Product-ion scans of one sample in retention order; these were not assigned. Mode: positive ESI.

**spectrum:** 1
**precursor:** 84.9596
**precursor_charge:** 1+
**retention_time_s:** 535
84.960 | 100
81.936 | 8
60.986 | 15

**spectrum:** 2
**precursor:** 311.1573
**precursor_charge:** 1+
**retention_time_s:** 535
311.161 | 100
278.070 | 4
277.218 | 16
265.023 | 4
264.987 | 38
248.826 | 45
233.897 | 25
213.085 | 66
210.873 | 27
210.193 | 14
184.928 | 7
184.888 | 79
177.202 | 15
176.998 | 20
168.115 | 5
168.088 | 38
164.928 | 9
136.106 | 4
136.061 | 53
135.054 | 25

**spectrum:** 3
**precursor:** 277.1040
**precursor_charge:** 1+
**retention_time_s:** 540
219.101 | 79
174.093 | 7
137.102 | 8
137.056 | 100
110.040 | 8
110.008 | 60
81.069 | 32
80.946 | 16

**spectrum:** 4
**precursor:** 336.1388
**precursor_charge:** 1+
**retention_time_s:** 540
308.175 | 10
292.854 | 98
284.876 | 71
251.832 | 49
210.124 | 5
210.076 | 100
209.078 | 18
190.970 | 11
190.955 | 31
172.046 | 42
128.982 | 12
88.914 | 15
86.096 | 23
84.981 | 10
84.962 | 67

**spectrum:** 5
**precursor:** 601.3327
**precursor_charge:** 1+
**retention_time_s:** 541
601.329 | 94
559.113 | 27
543.116 | 14
532.840 | 13
511.547 | 10
503.011 | 21
486.831 | 17
473.136 | 25
472.039 | 17
470.736 | 56
465.746 | 100
429.822 | 22
428.713 | 83
408.282 | 10
408.228 | 67
407.229 | 62
338.887 | 17
282.240 | 10
227.231 | 20
218.249 | 23
138.176 | 15
70.062 | 71

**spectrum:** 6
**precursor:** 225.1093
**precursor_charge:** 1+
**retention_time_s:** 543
225.109 | 100
207.141 | 2
207.098 | 14
179.078 | 21
153.907 | 4
148.103 | 1
148.062 | 23
139.081 | 4
135.041 | 3
135.013 | 15
123.012 | 21
98.943 | 21
95.081 | 9

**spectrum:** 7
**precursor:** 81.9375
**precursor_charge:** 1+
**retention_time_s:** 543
81.936 | 100
79.942 | 44
68.952 | 49

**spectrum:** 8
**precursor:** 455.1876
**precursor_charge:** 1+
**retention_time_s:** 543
455.188 | 75
433.067 | 12
417.891 | 9
380.762 | 23
379.192 | 40
315.163 | 62
305.164 | 9
298.139 | 62
296.190 | 7
295.320 | 34
285.130 | 50
247.081 | 10
235.083 | 47
229.119 | 30
201.120 | 99
200.973 | 23
200.096 | 34
176.081 | 100
156.100 | 18
129.101 | 44
81.960 | 7
72.081 | 54

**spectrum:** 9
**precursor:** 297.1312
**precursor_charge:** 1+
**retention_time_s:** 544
297.132 | 39
268.137 | 77
258.891 | 30
231.908 | 10
228.124 | 16
210.846 | 17
202.147 | 5
202.084 | 100
197.151 | 22
182.117 | 5
182.079 | 61
159.130 | 6
159.091 | 6
148.042 | 52
141.157 | 10
140.907 | 27
71.049 | 87

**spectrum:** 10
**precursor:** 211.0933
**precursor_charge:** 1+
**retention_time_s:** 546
211.094 | 44
188.985 | 23
181.959 | 18
177.019 | 38
154.975 | 100
153.010 | 29
152.978 | 28
151.078 | 9
138.965 | 27
96.962 | 32
84.960 | 51
71.014 | 49

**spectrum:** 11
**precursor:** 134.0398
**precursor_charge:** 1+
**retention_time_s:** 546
122.089 | 100
119.036 | 63
107.054 | 35
102.010 | 14
94.941 | 43
91.056 | 24
88.014 | 23
86.018 | 45
75.001 | 47
64.927 | 75
60.986 | 56

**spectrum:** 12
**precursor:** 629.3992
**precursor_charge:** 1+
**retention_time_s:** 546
629.399 | 100
582.883 | 19
556.638 | 6
556.220 | 4
554.525 | 4
523.646 | 47
516.762 | 28
469.854 | 34
466.919 | 9
450.451 | 8
436.492 | 8
383.839 | 11
328.206 | 7
288.921 | 29
245.309 | 3
136.058 | 5
91.003 | 4
90.975 | 57

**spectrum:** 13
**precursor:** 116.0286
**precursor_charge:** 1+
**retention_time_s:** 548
75.026 | 53
75.003 | 59
70.064 | 45
61.017 | 4
60.986 | 100

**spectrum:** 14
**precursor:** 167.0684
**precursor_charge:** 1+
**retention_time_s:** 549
118.920 | 6
84.960 | 100
81.949 | 16
81.067 | 10

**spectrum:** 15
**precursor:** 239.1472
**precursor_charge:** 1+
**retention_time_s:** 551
222.913 | 15
202.105 | 100
197.925 | 7
197.891 | 43
185.852 | 6
169.097 | 21
167.034 | 6
154.993 | 6
152.904 | 34
126.936 | 7
123.114 | 45
116.931 | 27
109.062 | 17
101.022 | 37
95.084 | 14
93.972 | 28
90.888 | 13
89.059 | 40
87.943 | 8
84.103 | 5
84.078 | 42
84.039 | 8

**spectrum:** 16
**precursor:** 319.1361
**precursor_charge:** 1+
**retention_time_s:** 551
319.133 | 87
303.141 | 33
292.822 | 11
282.880 | 57
275.149 | 8
275.104 | 78
264.868 | 72
241.208 | 10
136.102 | 6
136.049 | 98
98.082 | 6
70.090 | 7
70.065 | 100

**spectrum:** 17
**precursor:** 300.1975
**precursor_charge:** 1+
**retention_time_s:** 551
241.072 | 7
241.013 | 100
226.839 | 62
222.150 | 11
214.913 | 43
214.864 | 43
187.242 | 4
187.042 | 7
187.003 | 68
162.166 | 6
162.067 | 10
161.080 | 11
128.891 | 20
128.107 | 42
112.988 | 58
102.089 | 81
89.057 | 14
84.960 | 18
64.074 | 19

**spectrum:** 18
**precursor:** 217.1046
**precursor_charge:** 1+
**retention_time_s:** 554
217.103 | 76
173.884 | 70
171.187 | 7
162.921 | 73
160.928 | 100
155.054 | 62
128.888 | 46
123.042 | 13
123.011 | 82
107.084 | 14
100.103 | 4
100.073 | 54
99.044 | 37
96.994 | 52
96.973 | 25
91.035 | 9

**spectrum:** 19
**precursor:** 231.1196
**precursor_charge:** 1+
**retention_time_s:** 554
228.207 | 6
210.882 | 61
202.133 | 7
202.103 | 57
201.835 | 5
199.146 | 4
199.093 | 55
167.994 | 37
155.067 | 63
145.087 | 41
127.863 | 28
116.030 | 10
112.899 | 25
112.063 | 9
112.034 | 83
110.948 | 10
84.959 | 100

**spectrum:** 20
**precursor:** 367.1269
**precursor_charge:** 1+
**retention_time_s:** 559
322.122 | 7
321.121 | 100
312.774 | 4
311.143 | 6
294.166 | 5
290.880 | 7
278.102 | 6
277.095 | 42
233.069 | 49
216.058 | 5
215.057 | 14
209.078 | 5
207.991 | 5
189.042 | 16
171.029 | 8
145.012 | 7
70.064 | 7

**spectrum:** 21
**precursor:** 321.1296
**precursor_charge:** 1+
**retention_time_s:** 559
303.142 | 51
296.119 | 21
277.097 | 100
272.820 | 46
271.272 | 8
259.081 | 13
245.143 | 13
233.070 | 93
208.105 | 31
202.109 | 11
189.040 | 76
164.874 | 13
152.054 | 18
145.047 | 10
145.017 | 76
143.092 | 21
124.990 | 10
108.994 | 18
102.984 | 23
100.991 | 27
84.960 | 22
82.981 | 16

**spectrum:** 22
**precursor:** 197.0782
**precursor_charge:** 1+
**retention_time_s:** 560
188.978 | 7
137.127 | 7
116.975 | 45
97.061 | 15
87.983 | 5
87.956 | 44
84.960 | 100
74.095 | 40
72.938 | 37

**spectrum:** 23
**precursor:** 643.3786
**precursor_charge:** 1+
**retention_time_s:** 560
643.372 | 100
628.604 | 7
627.369 | 12
625.831 | 9
625.327 | 7
624.825 | 10
603.245 | 3
603.195 | 17
589.724 | 2
557.773 | 2
557.682 | 30
556.778 | 4
555.375 | 5
489.127 | 4
433.916 | 10
410.185 | 4
344.878 | 5
261.146 | 2
261.119 | 10
189.067 | 5
189.050 | 11
136.058 | 5

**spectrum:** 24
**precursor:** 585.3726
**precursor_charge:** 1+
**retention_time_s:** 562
585.371 | 100
570.834 | 6
540.698 | 15
538.736 | 6
523.678 | 10
523.318 | 7
497.187 | 20
494.945 | 6
492.720 | 21
485.352 | 10
479.151 | 11
467.344 | 16
467.299 | 5
444.800 | 5
412.264 | 9
368.188 | 19
325.222 | 6
277.771 | 5
203.109 | 13
135.139 | 6
123.113 | 8
102.091 | 16

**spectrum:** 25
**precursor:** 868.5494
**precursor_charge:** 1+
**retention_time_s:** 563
868.548 | 100
854.199 | 7
853.578 | 10
853.066 | 3
851.645 | 4
823.005 | 3
798.698 | 25
784.311 | 12
780.528 | 4
755.407 | 3
744.964 | 9
744.745 | 5
646.001 | 8
628.384 | 6
567.357 | 19
467.342 | 13
388.076 | 7
362.137 | 6
112.893 | 6
106.949 | 10
82.942 | 31
80.947 | 52

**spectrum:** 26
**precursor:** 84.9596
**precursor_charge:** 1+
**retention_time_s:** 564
84.959 | 42
77.969 | 6
77.943 | 59
63.984 | 4
63.967 | 7
63.928 | 100

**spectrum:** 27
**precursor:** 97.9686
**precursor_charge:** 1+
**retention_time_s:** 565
81.219 | 7
80.051 | 100
75.443 | 6
74.386 | 21
64.189 | 9
62.961 | 39

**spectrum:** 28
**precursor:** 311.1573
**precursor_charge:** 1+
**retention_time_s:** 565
301.912 | 18
295.150 | 28
293.219 | 48
233.851 | 12
232.868 | 35
221.038 | 15
214.876 | 41
213.088 | 100
212.127 | 42
192.883 | 12
191.081 | 5
191.042 | 61
184.903 | 26
140.142 | 12
131.069 | 12
123.116 | 31
121.039 | 40
117.092 | 16
103.038 | 27
89.058 | 28
87.041 | 26
81.068 | 6

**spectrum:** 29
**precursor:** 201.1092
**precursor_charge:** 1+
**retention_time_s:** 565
201.105 | 18
142.891 | 5
115.976 | 14
111.042 | 33
102.091 | 100
96.044 | 12
86.019 | 19
84.960 | 25
84.078 | 45
62.058 | 19
60.044 | 31

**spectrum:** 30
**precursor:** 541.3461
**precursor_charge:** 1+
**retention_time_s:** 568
541.346 | 100
509.455 | 11
508.726 | 22
505.701 | 22
495.937 | 5
495.144 | 3
495.059 | 7
431.947 | 2
431.766 | 10
431.658 | 5
423.323 | 33
421.157 | 6
412.691 | 39
403.019 | 4
342.240 | 17
341.248 | 18
225.134 | 8
205.042 | 14
166.154 | 15
143.994 | 3
105.058 | 9

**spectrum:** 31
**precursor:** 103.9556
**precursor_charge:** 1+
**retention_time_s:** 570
91.053 | 60
63.005 | 9
62.982 | 100
60.985 | 15

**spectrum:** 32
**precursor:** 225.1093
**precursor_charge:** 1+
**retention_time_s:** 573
225.109 | 59
209.075 | 19
207.094 | 26
196.853 | 44
193.777 | 6
187.967 | 47
156.888 | 32
97.935 | 36
96.933 | 6
85.974 | 11
84.957 | 19
81.070 | 100
80.946 | 44
72.935 | 17

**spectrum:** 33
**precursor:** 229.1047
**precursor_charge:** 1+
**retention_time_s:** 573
214.003 | 8
211.872 | 14
202.117 | 24
197.871 | 6
172.925 | 9
156.939 | 16
145.132 | 13
144.902 | 7
134.036 | 57
125.045 | 55
96.939 | 40
87.083 | 8
87.043 | 100
84.082 | 74

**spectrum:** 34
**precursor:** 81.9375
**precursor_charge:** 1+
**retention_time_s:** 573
81.937 | 100
72.937 | 31

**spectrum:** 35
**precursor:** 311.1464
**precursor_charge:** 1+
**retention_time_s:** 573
295.148 | 46
294.104 | 9
244.149 | 7
244.117 | 33
233.852 | 8
232.867 | 26
225.119 | 5
223.028 | 14
220.996 | 5
220.935 | 64
215.834 | 10
213.923 | 12
202.107 | 52
162.874 | 51
161.096 | 62
149.022 | 16
144.079 | 25
125.965 | 14
115.094 | 18
115.066 | 100
98.974 | 15

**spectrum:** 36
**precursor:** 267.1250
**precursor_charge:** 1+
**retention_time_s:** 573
251.839 | 8
251.156 | 14
247.767 | 8
233.857 | 26
211.150 | 5
211.095 | 100
204.900 | 79
184.238 | 6
184.225 | 15
182.933 | 75
179.101 | 94
168.101 | 26
140.141 | 78
137.996 | 25
123.041 | 44
102.912 | 22
102.877 | 14
101.120 | 4
101.071 | 99
101.021 | 42
60.957 | 21

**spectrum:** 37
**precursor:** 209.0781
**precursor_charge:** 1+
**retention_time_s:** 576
169.867 | 22
150.916 | 74
149.906 | 31
138.962 | 14
127.032 | 49
110.975 | 100
105.048 | 5
92.965 | 39
81.950 | 30
70.956 | 32

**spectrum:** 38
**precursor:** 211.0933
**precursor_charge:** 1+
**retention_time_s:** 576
182.934 | 18
162.901 | 11
118.965 | 5
118.918 | 100
101.058 | 44
80.947 | 49
73.936 | 54

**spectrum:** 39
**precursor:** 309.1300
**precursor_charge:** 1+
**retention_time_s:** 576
309.132 | 100
276.254 | 1
276.002 | 2
275.923 | 15
250.938 | 1
250.905 | 16
237.895 | 3
226.143 | 7
226.084 | 6
213.176 | 6
213.031 | 2
212.972 | 33
202.122 | 8
198.816 | 22
111.091 | 22
101.113 | 1
101.099 | 2
101.058 | 33
81.068 | 11

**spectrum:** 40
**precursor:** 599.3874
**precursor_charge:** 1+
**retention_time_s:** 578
599.387 | 100
563.648 | 4
558.115 | 1
536.944 | 1
530.177 | 1
519.949 | 2
513.421 | 3
511.100 | 1
503.423 | 1
460.864 | 2
415.945 | 5
404.998 | 2
385.261 | 3
366.001 | 5
347.771 | 2
302.373 | 2
298.201 | 5
219.043 | 8
217.122 | 8
184.169 | 24
124.116 | 3
84.080 | 10

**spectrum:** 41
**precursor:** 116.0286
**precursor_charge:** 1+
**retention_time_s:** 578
100.111 | 6
88.013 | 81
78.997 | 17
74.990 | 5
72.985 | 49
71.971 | 9
65.074 | 6
65.040 | 100

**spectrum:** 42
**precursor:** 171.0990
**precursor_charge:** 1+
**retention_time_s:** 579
130.973 | 6
130.943 | 43
118.941 | 35
111.153 | 9
101.939 | 33
96.959 | 85
93.099 | 6
90.943 | 5
90.903 | 100
89.905 | 19
73.943 | 23
72.937 | 12

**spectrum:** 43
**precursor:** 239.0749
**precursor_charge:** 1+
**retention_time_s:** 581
239.078 | 35
202.105 | 40
199.028 | 51
198.929 | 16
193.016 | 39
178.124 | 100
154.942 | 71
123.142 | 5
123.078 | 77
121.151 | 7
89.060 | 68
64.990 | 6

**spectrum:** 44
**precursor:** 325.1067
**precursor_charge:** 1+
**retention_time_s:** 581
307.143 | 100
298.984 | 7
239.933 | 15
233.012 | 80
222.012 | 7
210.004 | 44
199.029 | 29
191.056 | 38
190.209 | 8
189.984 | 27
189.866 | 32
178.934 | 61
163.074 | 15
113.083 | 5
113.062 | 23

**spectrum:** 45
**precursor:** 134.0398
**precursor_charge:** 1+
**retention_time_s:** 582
118.921 | 10
92.902 | 25
88.038 | 12
86.016 | 9
81.960 | 6
75.002 | 14
64.977 | 14
64.927 | 12
62.982 | 22
60.986 | 100

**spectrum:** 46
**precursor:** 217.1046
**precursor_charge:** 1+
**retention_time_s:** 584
217.102 | 57
214.854 | 61
199.986 | 6
199.930 | 86
195.178 | 12
187.012 | 100
174.020 | 76
161.151 | 4
161.114 | 42
149.086 | 7
149.064 | 8
149.033 | 60
136.928 | 34
128.872 | 13
121.101 | 12
120.126 | 6
120.044 | 18
114.014 | 5
113.994 | 17
97.073 | 40
96.959 | 42
60.043 | 6

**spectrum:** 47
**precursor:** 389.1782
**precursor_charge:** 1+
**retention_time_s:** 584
389.174 | 100
371.682 | 10
348.897 | 13
314.296 | 21
302.882 | 4
292.922 | 13
279.155 | 22
275.339 | 3
268.863 | 22
245.134 | 4
242.091 | 12
242.049 | 3
228.098 | 8
224.163 | 47
210.138 | 3
166.100 | 2
166.082 | 7
123.119 | 10
121.025 | 13
116.107 | 28
71.078 | 6
71.062 | 24

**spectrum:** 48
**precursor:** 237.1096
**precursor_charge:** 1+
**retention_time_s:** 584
221.106 | 8
221.069 | 51
180.197 | 4
180.138 | 100
177.127 | 9
164.102 | 27
153.063 | 5
153.002 | 65
149.912 | 4
140.046 | 14
105.073 | 13
89.059 | 22
76.925 | 26
74.955 | 8
74.929 | 91

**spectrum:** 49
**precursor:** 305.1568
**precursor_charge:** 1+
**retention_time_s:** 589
305.157 | 100
297.259 | 1
288.233 | 2
232.946 | 1
232.911 | 7
228.781 | 1
206.995 | 5
205.027 | 1
204.976 | 7
201.860 | 1
189.021 | 2
180.954 | 2
162.054 | 4
146.161 | 1
126.099 | 5
76.018 | 1

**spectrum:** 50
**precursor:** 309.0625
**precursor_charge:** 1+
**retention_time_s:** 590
309.058 | 100
293.132 | 17
270.994 | 7
270.917 | 70
252.909 | 25
251.889 | 42
251.866 | 30
234.927 | 22
213.928 | 5
206.151 | 7
202.122 | 17
201.250 | 13
178.013 | 9
139.094 | 6
139.073 | 21
128.886 | 14
124.047 | 56
102.091 | 62
97.027 | 57
81.069 | 43
65.060 | 6
65.037 | 52

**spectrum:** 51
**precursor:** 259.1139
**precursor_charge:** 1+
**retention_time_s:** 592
220.873 | 4
216.195 | 23
202.109 | 29
201.875 | 38
193.192 | 4
193.137 | 100
102.116 | 7
102.092 | 85

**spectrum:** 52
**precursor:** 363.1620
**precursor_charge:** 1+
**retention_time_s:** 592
363.157 | 36
347.161 | 23
345.165 | 35
335.724 | 25
321.949 | 5
317.053 | 33
303.977 | 11
282.873 | 16
277.092 | 32
259.086 | 26
233.893 | 6
233.133 | 5
233.066 | 100
189.041 | 10
179.049 | 30
167.164 | 7
147.070 | 7
145.013 | 16
140.141 | 22
127.065 | 10
120.044 | 26
84.030 | 5

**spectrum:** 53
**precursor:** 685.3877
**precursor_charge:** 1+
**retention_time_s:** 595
685.382 | 100
667.928 | 13
633.725 | 7
616.381 | 4
616.299 | 42
584.745 | 3
584.631 | 54
576.211 | 22
572.786 | 12
529.769 | 10
485.283 | 6
480.453 | 20
474.801 | 17
468.453 | 3
457.134 | 3
392.432 | 5
380.701 | 17
341.365 | 25
216.168 | 6
132.955 | 19
123.112 | 9
101.000 | 10

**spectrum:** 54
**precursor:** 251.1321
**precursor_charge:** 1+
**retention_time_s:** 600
251.133 | 100
208.067 | 60
136.968 | 5
136.928 | 79
133.926 | 34
124.992 | 8
124.952 | 89
123.079 | 60
112.850 | 19
107.085 | 59
104.105 | 68
97.992 | 25
89.082 | 6
89.056 | 54
84.960 | 7

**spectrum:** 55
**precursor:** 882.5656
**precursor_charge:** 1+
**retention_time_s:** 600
882.565 | 100
878.497 | 17
878.187 | 14
874.052 | 36
868.032 | 42
866.593 | 38
864.027 | 9
859.904 | 16
851.464 | 11
838.638 | 20
837.434 | 12
836.730 | 10
828.982 | 9
828.417 | 37
827.907 | 49
808.898 | 56
786.636 | 15
783.371 | 19
712.362 | 14
618.015 | 14
327.218 | 24
176.890 | 9

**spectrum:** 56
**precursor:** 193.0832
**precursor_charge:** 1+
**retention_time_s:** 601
122.968 | 56
108.960 | 19
107.992 | 6
107.959 | 60
85.021 | 6
84.957 | 27
82.075 | 100
75.106 | 12
73.029 | 53
67.943 | 13
60.051 | 5

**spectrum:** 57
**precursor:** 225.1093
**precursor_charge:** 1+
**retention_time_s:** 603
225.110 | 59
207.960 | 8
194.089 | 9
167.110 | 6
149.108 | 45
124.059 | 4
124.043 | 8
124.014 | 100
121.891 | 17
98.938 | 10
90.974 | 38
81.069 | 25
63.962 | 10

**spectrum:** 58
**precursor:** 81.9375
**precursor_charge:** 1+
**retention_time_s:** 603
81.939 | 100
67.054 | 29
60.411 | 5

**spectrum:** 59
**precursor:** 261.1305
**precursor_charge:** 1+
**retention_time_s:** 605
261.131 | 100
221.986 | 1
210.931 | 3
204.892 | 5
180.931 | 1
180.876 | 11
176.942 | 1
176.911 | 8
157.870 | 3
145.047 | 6
129.167 | 1
129.103 | 14
123.158 | 1
123.114 | 8
85.068 | 3
69.060 | 1
69.029 | 8

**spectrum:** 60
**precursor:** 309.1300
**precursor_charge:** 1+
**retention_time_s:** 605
309.131 | 100
294.138 | 18
291.118 | 32
245.836 | 8
245.817 | 19
222.777 | 28
221.909 | 5
221.847 | 49
211.267 | 15
209.868 | 22
188.983 | 8
136.994 | 4
136.929 | 92
122.098 | 33
115.056 | 8
115.038 | 37
107.963 | 30
91.013 | 5
90.975 | 48

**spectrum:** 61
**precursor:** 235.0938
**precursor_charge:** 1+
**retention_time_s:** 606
187.026 | 100
162.040 | 29
158.984 | 15
152.994 | 7
148.946 | 4
135.911 | 4
135.870 | 27
131.082 | 61
126.023 | 22
119.088 | 29
113.960 | 12
85.005 | 6
84.958 | 73
84.089 | 12
67.979 | 47

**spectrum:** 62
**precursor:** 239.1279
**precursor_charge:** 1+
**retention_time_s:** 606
239.126 | 67
222.256 | 13
203.041 | 30
196.848 | 62
195.073 | 14
183.007 | 7
182.972 | 51
181.160 | 17
178.925 | 82
163.069 | 57
161.032 | 55
155.990 | 20
155.965 | 91
152.997 | 45
123.114 | 82
109.062 | 58
101.058 | 100
96.960 | 55
95.049 | 88
88.077 | 11
88.065 | 39
84.057 | 25

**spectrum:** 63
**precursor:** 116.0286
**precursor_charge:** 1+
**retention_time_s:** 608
88.884 | 5
77.027 | 6
76.997 | 65
74.934 | 9
70.064 | 100

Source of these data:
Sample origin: Homo sapiens
Instrument: 6540 Q-TOF LC/MS
Time: 16 h
Material: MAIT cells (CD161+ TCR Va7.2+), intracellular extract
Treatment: IL-12/IL-18 cytokines
Title: Metabolomics Workbench ST001653 - GNPS Mucosal-Associated-Invariant-T (MAIT) cells stimulated with IL-12/IL-12, anti-CD3/CD28 or both for 16 hours
MassIVE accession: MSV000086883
